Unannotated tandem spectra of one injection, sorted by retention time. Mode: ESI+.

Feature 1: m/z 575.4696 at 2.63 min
strong (>30%): 557.459 575.471
medium (5-30%): 389.342 403.365 425.341 461.381 521.440 539.470
weak (<5%): 107.090 149.020 157.106 169.115 277.216 279.160 279.173 280.158 291.246 333.275 403.343 403.352 417.382 441.373 443.351 475.384 515.346 531.264 557.419 573.654

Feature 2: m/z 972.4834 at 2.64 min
strong (>30%): 637.306 654.333 972.481
medium (5-30%): 581.242
weak (<5%): 525.181 638.310 655.333

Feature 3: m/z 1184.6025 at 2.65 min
strong (>30%): 531.275 1184.606
medium (5-30%): 397.201 548.297 637.308
weak (<5%): 119.086 263.128 307.114 411.182 581.245 654.331

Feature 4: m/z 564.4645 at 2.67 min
strong (>30%): 251.201 529.412 547.445
medium (5-30%): 511.415 529.432 547.416 547.481
weak (<5%): 151.113

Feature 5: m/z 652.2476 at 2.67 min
strong (>30%): 635.283
medium (5-30%): 184.067 635.332 635.388
weak (<5%): 184.078 637.303

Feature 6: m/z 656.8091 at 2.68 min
strong (>30%): 583.251 639.312
medium (5-30%): 527.191 581.249 582.248 637.309 640.313 656.811
weak (<5%): 337.023 338.027 393.087 394.094 395.093 525.181 526.175 526.192 638.315 648.307 654.338

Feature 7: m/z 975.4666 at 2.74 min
strong (>30%): 637.296 659.283 975.462
medium (5-30%): 582.250 638.306 660.295 871.383

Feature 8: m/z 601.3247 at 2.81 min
strong (>30%): 71.061

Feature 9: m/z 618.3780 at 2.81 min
strong (>30%): 618.375
medium (5-30%): 88.112
weak (<5%): 88.074 119.090 337.229 338.239 339.255 340.259 531.273

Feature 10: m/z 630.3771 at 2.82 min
strong (>30%): 531.278 630.380
medium (5-30%): 100.113
weak (<5%): 119.085 263.128 397.194 397.219 613.392 613.508

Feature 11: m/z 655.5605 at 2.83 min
strong (>30%): 582.243 638.312
medium (5-30%): 526.186 655.560
weak (<5%): 59.062 337.028 393.083 394.090 525.180 581.240 637.301

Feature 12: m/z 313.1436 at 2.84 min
strong (>30%): 91.055 149.023 313.145
medium (5-30%): 121.026 205.078 205.093 249.217
weak (<5%): 211.105 239.082

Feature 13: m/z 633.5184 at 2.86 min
strong (>30%): 633.518
medium (5-30%): 59.061 103.088 353.199 531.285
weak (<5%): 59.088 101.109 102.125 102.132 467.374 571.193 573.269 615.173 616.150 616.177 616.197

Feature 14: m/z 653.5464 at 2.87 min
strong (>30%): 653.549
medium (5-30%): 219.169 637.282 637.309
weak (<5%): 59.063 184.071 219.179 468.210 580.339 636.302

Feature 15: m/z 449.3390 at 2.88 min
strong (>30%): 59.063 59.085
medium (5-30%): 59.074

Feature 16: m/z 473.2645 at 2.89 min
strong (>30%): 473.262
medium (5-30%): 59.063

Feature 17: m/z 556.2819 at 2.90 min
strong (>30%): 539.255
medium (5-30%): 159.080 483.193 556.282
weak (<5%): 107.051 131.082 175.011 223.068 231.078 253.129 357.065 371.100 371.226 372.110 373.102 521.406

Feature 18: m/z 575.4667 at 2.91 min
strong (>30%): 433.157 557.453 575.466
medium (5-30%): 149.023 205.084 279.165 280.160 335.175 377.094 403.358 539.440 557.483
weak (<5%): 121.108 150.025 171.097 206.089 279.105 305.255 321.037 349.279 401.363 403.338 417.340 433.332 461.368 475.372 511.462 521.439

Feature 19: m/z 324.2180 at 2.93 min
strong (>30%): 279.151 324.215
medium (5-30%): 123.083 149.017 149.026 187.143 195.104 205.090 242.257 307.232 307.258
weak (<5%): 279.100

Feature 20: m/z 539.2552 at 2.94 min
strong (>30%): 539.254
medium (5-30%): 159.079 175.017 231.079 253.126 483.196
weak (<5%): 91.053 104.109 107.041 107.051 121.064 131.048 131.083 141.068 144.053 185.074 231.090 481.251 521.391 522.437

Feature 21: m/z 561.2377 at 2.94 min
strong (>30%): 561.237
medium (5-30%): 543.483
weak (<5%): 525.471

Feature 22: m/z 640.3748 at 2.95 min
strong (>30%): 640.382
medium (5-30%): 102.130 539.260
weak (<5%): 59.064 60.085 133.104 279.227 518.178 605.518 623.507

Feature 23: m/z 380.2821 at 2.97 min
strong (>30%): 102.128 380.282
medium (5-30%): 149.021 251.048 338.974 363.317
weak (<5%): 60.082 127.085 264.260 264.278 279.089 279.150

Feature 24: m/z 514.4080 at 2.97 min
strong (>30%): 461.400 479.392
medium (5-30%): 100.116 135.076 171.030 181.157 191.074 227.091 247.130 415.223 461.418 497.376 497.385 497.404
weak (<5%): 113.059 143.032 247.141

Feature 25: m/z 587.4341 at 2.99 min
strong (>30%): 279.233 552.479 570.496 587.429
medium (5-30%): 59.066 185.125 407.294 570.363

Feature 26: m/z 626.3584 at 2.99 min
strong (>30%): 626.354
medium (5-30%): 88.111 433.358 433.380 591.499
weak (<5%): 167.073 381.297 609.476

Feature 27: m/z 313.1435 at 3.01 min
strong (>30%): 91.055 149.024 313.146
medium (5-30%): 205.084 205.093 239.069
weak (<5%): 65.041 212.059 295.233

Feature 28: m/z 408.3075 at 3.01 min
strong (>30%): 149.027 221.173 250.178 391.281 391.302 391.343 408.309
medium (5-30%): 129.098 150.090 177.118 178.118 195.118 220.164 221.191 250.193 266.171 362.295 362.321 373.314 391.198 406.300
weak (<5%): 81.019 167.035 206.158 251.049

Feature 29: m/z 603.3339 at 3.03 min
strong (>30%): 603.330
medium (5-30%): 323.276 323.283 435.178 543.360 545.294
weak (<5%): 59.064 73.076 183.045 229.005

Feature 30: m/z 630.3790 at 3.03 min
strong (>30%): 531.285 630.377
medium (5-30%): 100.111 397.195 531.263
weak (<5%): 86.075 100.122

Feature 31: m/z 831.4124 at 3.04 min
strong (>30%): 553.254 831.416
medium (5-30%): 301.142
weak (<5%): 184.069 285.116 419.178 531.271 813.532 813.562

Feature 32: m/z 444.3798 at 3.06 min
strong (>30%): 59.063 444.377
medium (5-30%): 409.378 427.383
weak (<5%): 408.387

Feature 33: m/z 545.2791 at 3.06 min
strong (>30%): 435.173 545.276
medium (5-30%): 183.047 229.005
weak (<5%): 165.030 183.038 379.095 379.129 433.779 435.213

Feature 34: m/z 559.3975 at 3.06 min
strong (>30%): 59.064 59.067 541.461 542.289 559.391
medium (5-30%): 133.096

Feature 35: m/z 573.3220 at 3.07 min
strong (>30%): 161.133
medium (5-30%): 119.090 133.104 426.343 439.261 473.364

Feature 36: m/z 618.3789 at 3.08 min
strong (>30%): 618.379
medium (5-30%): 88.112 229.000 263.131 573.338
weak (<5%): 161.138 337.234 338.228 338.263 339.256 411.181

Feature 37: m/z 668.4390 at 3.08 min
strong (>30%): 668.439
medium (5-30%): 59.063 390.196

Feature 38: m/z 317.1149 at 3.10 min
strong (>30%): 317.115
medium (5-30%): 59.060 256.957 256.972 281.249 282.244 299.258
weak (<5%): 83.087 88.107 193.166 253.252

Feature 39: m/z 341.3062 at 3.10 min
strong (>30%): 59.060 117.016 152.055 152.063 165.066 228.084 229.042 247.052 265.075 301.138 323.232

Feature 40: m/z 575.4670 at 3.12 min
strong (>30%): 279.156 575.467
medium (5-30%): 149.022 150.028 161.129 205.088 206.088 280.165 557.429 557.445 557.466
weak (<5%): 133.099 189.173 199.151 279.237 291.239 389.344 451.153 455.289 461.383 475.399 539.452

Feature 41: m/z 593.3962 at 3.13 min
strong (>30%): 363.170 419.237 558.463 576.476
medium (5-30%): 83.090 247.210 251.042 279.234 307.114 307.122 363.200 475.290 475.328 540.456 557.363 557.443 558.494 575.465 575.513 576.441 591.488
weak (<5%): 280.240 537.317

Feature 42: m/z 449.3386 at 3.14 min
strong (>30%): 367.280 389.262 449.340
medium (5-30%): 59.064 104.991 243.013
weak (<5%): 117.008 147.015 243.023 307.246 307.257 315.231 391.354 414.345 431.335

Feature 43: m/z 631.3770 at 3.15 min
strong (>30%): 631.376
weak (<5%): 59.061 219.171 335.220 536.233 595.406 595.448 596.245 596.459

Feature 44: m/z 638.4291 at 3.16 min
strong (>30%): 638.428
medium (5-30%): 59.063
weak (<5%): 338.028 526.186 582.244 582.292 593.371 603.483 603.526 621.283 621.304 621.322 621.528 636.327 636.398

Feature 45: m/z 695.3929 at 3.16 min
strong (>30%): 351.309 580.539
medium (5-30%): 635.449
weak (<5%): 59.063 329.233 350.201 350.307 351.350 355.215 407.265 579.527 635.411 635.472 635.496 636.386 657.444 693.385

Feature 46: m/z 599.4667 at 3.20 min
strong (>30%): 599.459
medium (5-30%): 219.174 220.176 221.181
weak (<5%): 526.315 546.494 581.452 582.380

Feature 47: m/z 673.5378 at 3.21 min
strong (>30%): 329.242 673.537
medium (5-30%): 367.282 389.257
weak (<5%): 315.226 328.199 613.502

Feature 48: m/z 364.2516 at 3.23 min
strong (>30%): 323.230 329.295 347.303
medium (5-30%): 95.084 253.253 254.255 255.258 269.971 327.295 328.287 341.238 346.310 347.329
weak (<5%): 57.075 58.075 71.087 81.070 96.083 97.103 98.109 110.105 124.115 151.103 273.265 327.315 329.252 347.252

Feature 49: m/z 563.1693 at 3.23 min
strong (>30%): 563.163
medium (5-30%): 117.008 503.205 533.159 533.198 545.492
weak (<5%): 443.267 545.517

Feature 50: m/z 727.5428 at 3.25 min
strong (>30%): 667.519
medium (5-30%): 309.209 323.227 443.269 607.499
weak (<5%): 383.253 665.395 668.528 689.498

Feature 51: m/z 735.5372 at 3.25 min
strong (>30%): 735.548
medium (5-30%): 390.977 675.519 718.433
weak (<5%): 184.076

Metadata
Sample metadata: run type: pooled QC
Data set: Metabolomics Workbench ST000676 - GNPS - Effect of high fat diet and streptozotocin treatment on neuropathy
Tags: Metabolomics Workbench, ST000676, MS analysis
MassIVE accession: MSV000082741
